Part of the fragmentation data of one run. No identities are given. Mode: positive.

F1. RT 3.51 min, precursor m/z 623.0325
	269.9181; 39
	287.9302; 37
	289.9257; 55
	291.9224; 39
	331.9402; 100
	351.9476; 70
	393.9608; 188
	395.9609; 38
	413.9677; 114
	415.9637; 118
	455.9796; 187
	457.9754; 47
	475.9874; 176
	477.9840; 330
	540.0026; 875
	541.0049; 84
	558.0131; 287
	623.0316; 999

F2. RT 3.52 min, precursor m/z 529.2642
	71.0377; 49
	95.0419; 130
	109.0616; 94
	111.0774; 44
	123.0809; 47
	137.0985; 54
	190.9726; 52
	193.1686; 56
	211.1815; 659
	212.1834; 126
	229.1929; 110
	247.2043; 60
	285.2251; 999
	286.2290; 223
	303.2359; 110

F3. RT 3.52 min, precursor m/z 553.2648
	81.0239; 78
	95.0426; 72
	109.0605; 117
	114.9963; 86
	121.0645; 73
	133.0653; 161
	135.0813; 90
	147.0829; 100
	149.0988; 71
	151.1140; 122
	184.0448; 114
	217.1711; 318
	218.1741; 107
	230.9710; 216
	235.1834; 425
	236.1876; 106
	248.9828; 172
	309.2226; 122
	325.2208; 999
	326.2235; 200
	341.0381; 155
	551.2462; 107

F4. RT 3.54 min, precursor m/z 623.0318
	289.9241; 58
	329.9443; 37
	331.9396; 67
	333.9352; 42
	351.9483; 82
	393.9612; 149
	413.9679; 127
	415.9658; 96
	455.9812; 160
	457.9748; 44
	475.9877; 152
	477.9844; 358
	478.9814; 40
	540.0029; 851
	541.0068; 91
	558.0156; 300
	623.0333; 999

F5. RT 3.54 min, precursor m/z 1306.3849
	576.1635; 282
	577.1696; 243
	578.1674; 125
	593.1663; 999
	594.1691; 512
	595.1700; 232
	596.1712; 73
	609.1964; 102
	611.1789; 248
	612.1815; 150
	621.1606; 380
	622.1639; 216
	623.1655; 88
	635.1799; 473
	636.1821; 231
	637.1818; 140
	653.1891; 838
	654.1940; 402
	655.1897; 227
	671.2007; 370
	672.2024; 224
	673.2036; 98

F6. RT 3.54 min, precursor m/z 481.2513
	95.0429; 81
	98.9426; 120
	109.0613; 73
	121.0637; 54
	147.0828; 45
	154.9788; 116
	161.1010; 52
	172.9913; 57
	217.1729; 47
	309.2265; 999
	310.2294; 189
	311.2388; 66

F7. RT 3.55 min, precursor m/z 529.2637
	83.0399; 46
	85.0572; 59
	95.0419; 117
	109.0610; 105
	111.0764; 59
	123.0790; 68
	137.0988; 48
	190.9746; 71
	193.1687; 40
	211.1810; 608
	212.1851; 105
	229.1941; 91
	247.2071; 62
	285.2252; 999
	286.2293; 158
	303.2366; 98

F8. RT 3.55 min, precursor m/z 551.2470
	95.0447; 42
	154.9760; 163
	184.0452; 218
	230.9716; 103
	248.9811; 90
	285.2255; 70
	311.2417; 67
	325.2207; 999
	326.2267; 188
	341.0380; 106
	551.2497; 109

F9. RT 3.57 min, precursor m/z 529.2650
	85.0567; 53
	95.0427; 127
	109.0609; 132
	123.0795; 47
	137.0970; 68
	190.9739; 59
	193.1691; 64
	211.1812; 648
	212.1851; 103
	229.1937; 106
	247.2047; 44
	285.2248; 999
	286.2285; 220
	303.2373; 86

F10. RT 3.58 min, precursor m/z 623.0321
	287.9314; 36
	289.9271; 55
	331.9403; 80
	351.9471; 65
	353.9442; 37
	393.9604; 156
	413.9678; 105
	415.9637; 103
	455.9807; 156
	457.9790; 50
	475.9883; 190
	477.9837; 303
	540.0026; 840
	541.0044; 111
	558.0142; 264
	559.0179; 37
	623.0324; 999

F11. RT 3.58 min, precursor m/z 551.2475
	148.9863; 67
	212.9592; 52
	230.9688; 83
	248.9823; 104
	285.2204; 43
	325.2208; 999
	326.2227; 245
	341.0372; 48
	367.2333; 41
	551.2482; 81

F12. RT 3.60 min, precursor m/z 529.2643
	85.0562; 44
	95.0426; 119
	109.0613; 101
	123.0787; 53
	127.0019; 42
	137.0972; 47
	190.9721; 75
	211.1814; 556
	212.1848; 95
	229.1956; 118
	247.2057; 43
	285.2249; 999
	286.2292; 150
	303.2358; 67

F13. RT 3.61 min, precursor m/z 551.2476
	184.0447; 134
	230.9696; 84
	248.9839; 139
	285.2248; 54
	325.2202; 999
	326.2238; 206
	341.0362; 43
	367.2342; 64
	551.2464; 114

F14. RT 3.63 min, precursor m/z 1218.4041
	532.1716; 246
	533.1766; 220
	534.1779; 89
	535.1791; 46
	549.1749; 999
	550.1778; 501
	551.1775; 225
	552.1765; 67
	565.2050; 70
	567.1868; 157
	568.1889; 77
	590.2012; 42
	591.1871; 300
	592.1898; 159
	593.1891; 87
	608.1887; 56
	609.1976; 452
	610.2007; 264
	611.1987; 121
	627.2092; 160
	628.2094; 91
	629.2076; 42

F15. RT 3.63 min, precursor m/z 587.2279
	121.0265; 33
	163.0458; 61
	177.0988; 276
	178.1018; 32
	207.0778; 71
	217.0982; 29
	263.1452; 67
	285.2267; 34
	455.2159; 52
	456.2227; 49
	481.1987; 40
	482.2011; 46
	483.2135; 143
	484.2203; 109
	485.2254; 32
	511.2071; 163
	512.2119; 67
	527.2016; 115
	528.2061; 71
	543.2356; 147
	544.2397; 59
	587.2297; 999

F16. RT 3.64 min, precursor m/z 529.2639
	85.0565; 50
	89.0157; 43
	95.0437; 152
	97.0601; 56
	109.0611; 158
	111.0784; 49
	121.0277; 40
	123.0795; 92
	151.0795; 53
	161.0652; 47
	177.0960; 71
	190.9725; 40
	211.1813; 609
	212.1853; 88
	229.1966; 54
	285.2246; 999
	286.2278; 130
	303.2321; 84

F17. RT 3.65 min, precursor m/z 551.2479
	81.0237; 53
	95.0425; 86
	113.0218; 51
	121.0629; 71
	123.0417; 70
	161.1083; 59
	184.0446; 254
	197.0546; 47
	211.1836; 51
	230.9727; 129
	248.9816; 110
	285.2277; 46
	286.2323; 48
	298.3293; 41
	307.2066; 51
	320.2899; 43
	325.2213; 999
	326.2245; 136
	341.0408; 95
	421.2783; 46
	453.2850; 43
	549.4805; 88

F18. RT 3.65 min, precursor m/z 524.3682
	85.0581; 66
	95.0426; 182
	104.0661; 233
	111.0409; 69
	121.0634; 69
	123.0441; 62
	124.9618; 84
	137.0993; 105
	143.0508; 68
	184.0452; 999
	185.0488; 96
	195.0747; 69
	211.1793; 46
	215.1144; 64
	285.2262; 155
	335.2447; 61
	341.2928; 46
	506.3665; 50
	521.4528; 67
	522.4547; 112
	522.5958; 195
	524.3714; 113

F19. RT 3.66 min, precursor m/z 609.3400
	177.0962; 7
	178.1014; 8
	181.0546; 7
	184.0467; 8
	207.0746; 8
	323.1350; 6
	474.2024; 9
	503.1714; 8
	504.1717; 7
	521.1804; 7
	532.1655; 8
	533.2133; 8
	549.1739; 27
	549.2510; 16
	550.1750; 15
	551.1808; 8
	593.2338; 16
	594.2507; 7
	606.4331; 7
	607.2529; 7
	607.3248; 60
	609.3391; 999

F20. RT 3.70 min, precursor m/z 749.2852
	184.0452; 187
	587.2286; 999
	588.2318; 401
	589.2352; 76
	749.2883; 67

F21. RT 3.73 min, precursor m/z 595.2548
	109.0595; 13
	435.2116; 15
	449.1892; 13
	462.1986; 32
	463.2043; 19
	507.2327; 42
	508.2377; 23
	535.2310; 287
	536.2336; 100
	537.2405; 23
	539.2225; 21
	566.2178; 13
	567.2590; 59
	568.2631; 32
	593.2744; 56
	595.2542; 999

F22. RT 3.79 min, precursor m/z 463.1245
	91.0143; 44
	149.0118; 44
	154.9791; 43
	167.0247; 91
	207.0082; 45
	223.0403; 573
	224.0409; 128
	225.0202; 880
	226.0203; 201
	227.0134; 81
	281.0320; 122
	283.0128; 76
	284.9938; 149
	297.0652; 50
	299.0450; 999
	300.0466; 295
	301.0423; 129
	355.0569; 58

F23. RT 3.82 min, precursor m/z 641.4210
	109.0611; 999
	119.0472; 259
	121.0633; 180
	131.0489; 160
	133.0654; 262
	135.0447; 313
	143.0515; 220
	145.0677; 243
	147.0468; 514
	149.0632; 607
	157.0685; 304
	159.0487; 268
	161.0646; 186
	169.0714; 180
	171.0866; 250
	173.0660; 194
	173.1024; 184
	195.0905; 170
	197.1061; 279
	199.1219; 265
	209.1075; 180
	215.1185; 430

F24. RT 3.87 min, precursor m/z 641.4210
	109.0596; 185
	119.0457; 105
	133.0673; 99
	135.0462; 113
	149.0649; 95
	157.0678; 112
	161.0643; 133
	215.1155; 130
	223.1183; 108
	463.2083; 151
	508.2407; 143
	519.2319; 108
	523.2277; 108
	534.2177; 94
	535.2322; 170
	536.2379; 999
	537.2431; 451
	538.2527; 139
	561.2547; 95
	623.2524; 110
	639.2745; 180
	641.4248; 100

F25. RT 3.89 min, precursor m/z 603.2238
	177.0986; 140
	263.1454; 129
	472.2184; 77
	482.2052; 81
	483.2080; 124
	488.2188; 73
	497.1894; 194
	498.2004; 756
	499.2072; 999
	500.2108; 316
	516.2151; 102
	520.2091; 84
	526.1967; 125
	527.2042; 983
	528.2075; 296
	529.1908; 107
	543.2025; 191
	544.2051; 152
	547.2322; 135
	548.2429; 94
	600.2472; 74
	603.2242; 892

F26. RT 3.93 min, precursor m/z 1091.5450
	311.2403; 49
	537.2698; 80
	591.2578; 112
	592.2597; 76
	609.2729; 999
	610.2733; 308
	611.2803; 80
	631.2211; 76

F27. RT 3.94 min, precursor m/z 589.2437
	447.2113; 49
	459.2117; 42
	460.2194; 107
	461.2269; 86
	492.2466; 43
	505.2195; 108
	533.2518; 999
	534.2550; 88
	564.2358; 63
	565.2784; 64

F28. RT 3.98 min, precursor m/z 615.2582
	495.2363; 65
	496.2354; 41
	498.2052; 61
	499.2006; 43
	510.2059; 50
	523.2278; 53
	524.2160; 49
	539.2388; 999
	540.2422; 498
	541.2301; 53
	543.2009; 186
	544.1956; 67
	558.2272; 51
	559.1318; 57
	568.3004; 50
	581.2392; 93
	586.2189; 42
	612.2881; 51
	612.6057; 60
	613.2691; 361
	613.3399; 53
	615.2552; 55

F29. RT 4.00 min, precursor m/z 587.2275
	455.2167; 65
	456.2203; 35
	481.1956; 32
	482.2024; 52
	483.2115; 146
	484.2161; 84
	485.2195; 26
	496.1848; 16
	499.2085; 25
	500.2145; 37
	501.2220; 18
	511.2081; 162
	512.2114; 57
	513.2166; 18
	514.2282; 12
	527.2036; 116
	528.2075; 53
	529.2116; 13
	543.2363; 146
	544.2394; 56
	545.2413; 11
	587.2274; 999

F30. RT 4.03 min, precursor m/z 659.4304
	109.0612; 999
	119.0467; 236
	133.0649; 185
	135.0451; 240
	137.0603; 204
	143.0514; 177
	145.0670; 197
	147.0466; 311
	149.0626; 355
	157.0691; 311
	159.0482; 281
	159.0851; 204
	161.0643; 246
	171.0863; 210
	173.1022; 187
	183.0884; 180
	195.0898; 188
	197.1057; 186
	209.1072; 181
	213.1025; 237
	215.1172; 168
	223.1251; 154

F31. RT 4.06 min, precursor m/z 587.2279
	455.2170; 56
	456.2212; 33
	457.2258; 12
	481.1959; 31
	482.2043; 47
	483.2115; 138
	484.2174; 81
	485.2232; 25
	496.1835; 15
	499.2081; 18
	500.2153; 34
	501.2223; 17
	511.2084; 161
	512.2094; 53
	513.2174; 15
	514.2295; 13
	527.2032; 116
	528.2067; 48
	543.2370; 153
	544.2395; 64
	545.2413; 14
	587.2276; 999

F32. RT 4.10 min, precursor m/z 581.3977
	119.0472; 343
	133.0662; 322
	145.0673; 308
	151.0420; 390
	157.0691; 490
	165.0604; 608
	169.0709; 261
	171.0865; 314
	173.1030; 293
	183.0888; 400
	197.1060; 365
	203.1174; 308
	207.0920; 329
	209.1070; 465
	221.1286; 634
	235.1258; 302
	263.1592; 316
	487.3177; 365
	489.3307; 999
	490.3358; 343
	578.2825; 302
	581.3991; 764

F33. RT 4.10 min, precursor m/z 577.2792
	119.0480; 104
	121.0627; 127
	133.0641; 78
	145.0681; 85
	151.0428; 99
	157.0679; 144
	165.0609; 130
	169.0701; 110
	173.1029; 128
	183.0894; 153
	197.1070; 86
	207.0946; 101
	207.1114; 81
	209.1059; 94
	221.1102; 94
	221.1295; 128
	235.1252; 80
	263.1598; 105
	273.1474; 73
	423.2828; 73
	489.3319; 253
	577.2798; 999

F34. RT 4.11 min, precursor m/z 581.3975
	119.0472; 472
	121.0627; 495
	133.0653; 419
	143.0519; 421
	145.0675; 514
	151.0425; 444
	157.0690; 850
	165.0606; 917
	171.0864; 505
	173.1024; 586
	183.0878; 592
	195.0902; 430
	197.1053; 442
	203.1176; 403
	207.1110; 408
	209.1069; 689
	221.1286; 838
	235.1256; 498
	261.1433; 417
	487.3156; 465
	489.3310; 999
	581.3978; 999

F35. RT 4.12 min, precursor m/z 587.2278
	183.0880; 13
	455.2186; 53
	456.2220; 33
	481.2005; 34
	482.2027; 46
	483.2107; 123
	484.2168; 65
	485.2246; 19
	496.1764; 13
	499.2058; 18
	500.2151; 26
	501.2214; 17
	511.2093; 174
	512.2091; 60
	513.2134; 20
	527.2032; 100
	528.2069; 36
	529.2098; 14
	543.2365; 137
	544.2366; 44
	545.2378; 13
	587.2278; 999

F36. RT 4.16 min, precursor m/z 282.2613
	81.0239; 308
	83.0400; 845
	93.0267; 874
	95.0425; 999
	96.0417; 296
	97.0574; 857
	100.0342; 429
	107.0459; 853
	109.0589; 470
	114.0518; 491
	116.0678; 491
	121.0633; 911
	122.0366; 391
	122.0647; 300
	123.0415; 545
	131.0473; 333
	135.0809; 500
	139.0371; 391
	163.1180; 500
	191.1524; 304
	240.2483; 487
	264.2493; 370

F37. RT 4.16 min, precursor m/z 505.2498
	95.0433; 47
	123.0431; 49
	135.0793; 51
	176.9630; 454
	194.9760; 971
	195.0730; 41
	195.9814; 63
	209.0541; 42
	269.0223; 170
	311.2423; 999
	312.2458; 113
	413.1965; 119
	414.2068; 42
	431.2112; 102
	445.3579; 41
	487.2390; 53
	503.2888; 79
	503.3396; 55
	503.3979; 131
	505.2487; 730

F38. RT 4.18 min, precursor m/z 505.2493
	99.0023; 65
	109.0606; 58
	123.0035; 90
	123.0442; 46
	135.0809; 96
	147.0815; 46
	176.9626; 382
	177.9689; 46
	194.9763; 999
	195.9796; 49
	269.0219; 160
	311.2441; 755
	312.2493; 195
	351.2377; 90
	413.1987; 224
	432.2170; 62
	487.2351; 58
	488.2477; 52
	503.2580; 47
	503.2951; 58
	503.3987; 88
	505.2503; 776

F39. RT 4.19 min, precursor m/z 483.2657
	98.9420; 109
	109.0615; 54
	135.0803; 43
	149.0997; 42
	154.9779; 182
	172.9917; 61
	219.1891; 50
	237.2016; 47
	311.2421; 999
	312.2452; 204
	481.2575; 47

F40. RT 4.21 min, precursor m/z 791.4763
	81.0236; 17
	104.0658; 19
	133.0666; 17
	146.9480; 24
	159.0860; 15
	184.0454; 159
	194.9773; 60
	305.1979; 36
	467.2546; 20
	489.2421; 231
	490.2447; 66
	543.2910; 100
	544.2861; 31
	545.3045; 14
	607.2864; 59
	608.3069; 27
	609.2960; 21
	613.4230; 61
	619.4663; 14
	737.4087; 14
	789.4596; 20
	791.4755; 999

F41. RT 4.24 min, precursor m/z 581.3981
	121.0631; 306
	145.0667; 438
	151.0427; 294
	157.0691; 523
	159.0849; 328
	165.0603; 828
	169.0709; 438
	171.0868; 397
	173.1042; 299
	183.0883; 390
	195.0903; 304
	197.1056; 353
	203.1176; 356
	207.1128; 391
	209.1074; 388
	221.1297; 636
	235.1253; 303
	247.1273; 293
	263.1600; 356
	489.3322; 985
	490.3383; 384
	581.3991; 999

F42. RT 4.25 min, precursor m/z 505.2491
	123.0789; 49
	176.9635; 534
	194.9772; 999
	195.9794; 48
	269.0191; 159
	311.2426; 630
	312.2442; 144
	413.1966; 103
	431.2143; 62
	487.2398; 79
	503.3376; 42
	503.3676; 57
	505.2522; 486

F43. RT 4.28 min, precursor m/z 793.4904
	86.0516; 15
	95.0425; 19
	123.0046; 35
	184.0443; 321
	185.0450; 15
	194.9756; 110
	197.1024; 15
	200.1054; 18
	265.1157; 17
	305.1971; 16
	311.2372; 26
	361.1809; 15
	395.2004; 16
	437.2063; 16
	489.2551; 19
	491.3428; 15
	505.2465; 17
	737.4183; 16
	790.4295; 18
	791.4844; 47
	791.5482; 28
	793.4921; 999

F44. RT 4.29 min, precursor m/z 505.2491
	83.0382; 42
	109.0628; 69
	114.9977; 59
	135.0803; 73
	139.0412; 47
	176.9636; 603
	194.9764; 939
	209.0533; 50
	269.0176; 146
	311.2424; 999
	312.2459; 194
	351.2388; 48
	352.2412; 44
	413.1983; 207
	414.2100; 65
	431.2110; 105
	487.2423; 93
	503.3171; 55
	503.3508; 64
	503.3959; 77
	505.2504; 696

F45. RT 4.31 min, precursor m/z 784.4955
	93.0271; 40
	124.0504; 48
	133.0643; 42
	184.0451; 999
	185.0466; 79
	359.2456; 109
	643.4708; 194
	644.4734; 88

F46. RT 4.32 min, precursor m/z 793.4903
	119.0449; 24
	146.9452; 21
	165.0555; 26
	184.0442; 281
	185.0474; 23
	194.9749; 172
	197.0494; 25
	211.0662; 19
	235.1086; 18
	237.0896; 23
	295.0990; 20
	309.1565; 25
	311.2422; 117
	439.1987; 24
	491.2603; 50
	505.2487; 26
	545.3104; 20
	597.4768; 23
	619.4956; 22
	791.4092; 23
	791.4843; 53
	793.4926; 999

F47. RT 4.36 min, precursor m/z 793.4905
	135.0816; 16
	184.0448; 27
	307.2111; 24
	491.2564; 262
	492.2616; 62
	493.2636; 12
	543.2909; 96
	544.2914; 22
	793.4907; 999

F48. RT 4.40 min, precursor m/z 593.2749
	123.0040; 18
	310.2966; 17
	311.1279; 13
	319.2127; 28
	351.1632; 17
	431.1904; 14
	460.2184; 14
	461.2256; 21
	462.2329; 13
	473.2292; 16
	492.2561; 14
	505.2203; 25
	533.2518; 243
	534.2540; 101
	535.2612; 17
	564.2300; 23
	565.2546; 16
	590.3158; 13
	590.4338; 14
	591.2963; 44
	591.4126; 14
	593.2753; 999

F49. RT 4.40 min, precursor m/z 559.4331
	93.0269; 159
	109.0610; 261
	119.0470; 145
	121.0630; 471
	131.0484; 237
	133.0656; 463
	135.0791; 165
	145.0672; 133
	147.0825; 409
	149.0644; 140
	159.0850; 135
	171.0881; 156
	175.1170; 154
	213.1389; 452
	231.1526; 338
	305.1983; 232
	311.2416; 999
	498.1999; 248
	499.2055; 128
	541.4243; 172
	542.4253; 134
	559.4319; 439

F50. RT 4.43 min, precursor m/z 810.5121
	91.0106; 98
	105.0285; 100
	117.0303; 53
	119.0481; 73
	121.0636; 90
	123.0414; 48
	131.0490; 134
	133.0657; 143
	143.0526; 56
	159.0827; 61
	161.1015; 49
	184.0445; 685
	185.0463; 94
	201.1380; 50
	267.1906; 54
	354.2658; 117
	354.3247; 49
	385.2632; 353
	386.2693; 81
	669.4877; 999
	670.4923; 443
	671.4874; 122

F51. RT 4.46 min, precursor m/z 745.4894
	81.0241; 7
	109.0600; 7
	121.0650; 10
	123.0433; 8
	137.0234; 8
	146.9491; 11
	165.0607; 8
	181.0544; 10
	184.0442; 151
	194.9763; 89
	237.0892; 14
	283.0981; 9
	425.2049; 9
	495.3098; 9
	549.4878; 13
	571.4678; 13
	589.5171; 18
	590.5235; 11
	601.5192; 9
	742.4672; 9
	743.4752; 34
	745.4889; 999

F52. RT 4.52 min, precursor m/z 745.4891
	123.0042; 15
	124.9604; 11
	137.0226; 14
	146.9474; 18
	184.0450; 182
	194.9761; 129
	209.0514; 12
	237.0906; 16
	237.1984; 12
	251.1054; 12
	255.1036; 14
	311.2399; 17
	329.1450; 16
	387.1853; 14
	397.1796; 17
	399.1913; 14
	421.2517; 11
	493.2760; 11
	549.4949; 26
	589.5240; 17
	743.4749; 50
	745.4899; 999

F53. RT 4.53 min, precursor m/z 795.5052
	146.9484; 222
	181.0941; 80
	184.0452; 251
	194.9778; 142
	199.1060; 261
	209.0528; 66
	437.1994; 64
	491.2584; 91
	493.2727; 127
	494.2760; 76
	543.2950; 77
	615.4387; 497
	616.4450; 80
	707.1760; 192
	708.1682; 227
	709.1749; 190
	710.1727; 103
	739.4324; 159
	793.4473; 98
	793.4896; 101
	793.5514; 120
	795.5101; 999

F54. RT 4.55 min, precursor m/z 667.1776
	72.9989; 116
	91.0132; 94
	149.0116; 106
	167.0256; 301
	221.0607; 57
	225.0196; 310
	226.0197; 55
	239.0731; 359
	240.0757; 81
	284.9914; 189
	285.9930; 50
	299.0448; 181
	341.0047; 116
	342.9896; 55
	355.0574; 181
	356.0584; 69
	359.0165; 999
	360.0176; 322
	361.0148; 197
	418.9866; 72
	429.0810; 176
	430.0832; 51

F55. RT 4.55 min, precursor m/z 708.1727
	223.0414; 156
	224.0398; 151
	225.0347; 160
	227.0191; 80
	286.9902; 103
	299.0450; 171
	300.0467; 123
	301.0435; 183
	302.0424; 100
	355.0588; 195
	356.0574; 186
	357.0564; 409
	358.0560; 253
	359.0154; 98
	359.0478; 92
	360.0155; 141
	361.0118; 183
	362.0157; 148
	432.0810; 91
	521.4540; 96
	569.4576; 95
	708.1713; 999

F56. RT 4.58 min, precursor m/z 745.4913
	123.0817; 8
	146.9473; 14
	184.0454; 103
	194.9755; 60
	237.2001; 12
	243.0618; 7
	307.2094; 11
	311.2432; 15
	469.2731; 9
	491.2556; 159
	492.2580; 49
	493.2681; 11
	495.2872; 91
	496.2932; 24
	549.4883; 16
	565.4220; 21
	566.4185; 7
	583.4415; 8
	589.5169; 10
	689.4194; 7
	743.4907; 10
	745.4897; 999

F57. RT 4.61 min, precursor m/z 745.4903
	123.0036; 61
	124.9622; 46
	146.9478; 139
	184.0448; 751
	185.0482; 65
	194.9766; 580
	195.9754; 50
	237.0831; 72
	295.1402; 46
	311.2378; 65
	491.2556; 225
	492.2559; 84
	495.2908; 97
	543.4340; 84
	549.4813; 73
	565.4213; 227
	566.4245; 54
	589.5126; 61
	607.4720; 54
	689.4127; 95
	743.4814; 72
	745.4905; 999

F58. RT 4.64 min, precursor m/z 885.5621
	123.0032; 10
	137.0217; 14
	165.0615; 12
	239.0929; 12
	255.1021; 13
	286.2287; 21
	312.2490; 12
	379.1643; 11
	381.1862; 12
	409.2208; 12
	469.2734; 11
	483.3033; 13
	609.2643; 32
	610.2727; 16
	631.3262; 24
	657.3478; 75
	658.3365; 26
	723.5000; 20
	798.5183; 12
	799.5203; 19
	883.5075; 14
	885.5630; 999

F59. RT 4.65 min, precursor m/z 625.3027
	477.9838; 55
	540.0029; 139
	558.0124; 42
	622.0300; 999
	623.0311; 233
	625.3033; 44

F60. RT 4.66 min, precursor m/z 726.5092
	184.0450; 999
	185.0493; 52
	311.2436; 132
	685.4390; 137
	686.4424; 61
	726.5098; 43

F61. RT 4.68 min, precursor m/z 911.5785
	195.0800; 11
	225.0860; 9
	311.2479; 26
	312.2506; 23
	321.1598; 9
	335.1729; 13
	365.0904; 11
	383.1973; 11
	421.2149; 10
	439.2004; 9
	459.2609; 14
	499.2944; 11
	548.4742; 14
	601.2730; 12
	608.2797; 10
	643.2271; 11
	657.3448; 112
	658.3504; 41
	750.5128; 17
	909.5363; 10
	909.6594; 14
	911.5795; 999

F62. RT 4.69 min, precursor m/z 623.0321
	289.9248; 76
	290.9157; 41
	291.9204; 36
	331.9398; 76
	333.9356; 37
	336.3144; 40
	351.9459; 68
	373.9505; 37
	393.9608; 168
	395.9599; 53
	413.9648; 93
	415.9652; 98
	455.9789; 139
	475.9909; 160
	477.9812; 323
	478.9823; 42
	540.0026; 825
	541.0065; 88
	558.0140; 285
	620.6095; 39
	621.4152; 84
	623.0331; 999

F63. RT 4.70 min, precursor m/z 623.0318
	289.9242; 80
	329.9416; 49
	331.9372; 59
	336.3138; 55
	351.9501; 82
	373.9510; 52
	393.9609; 163
	413.9686; 113
	415.9629; 129
	455.9800; 184
	457.9739; 68
	475.9894; 209
	477.9839; 302
	540.0029; 999
	541.0068; 115
	558.0130; 246
	559.0159; 59
	620.6151; 44
	621.4135; 106
	623.0322; 957

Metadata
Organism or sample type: Pseudo-nitzschia multistriata
Instrument: impact HD
Material: cells (endometabolome)
Project: Pseudo-nitzschia multistriata
Tags: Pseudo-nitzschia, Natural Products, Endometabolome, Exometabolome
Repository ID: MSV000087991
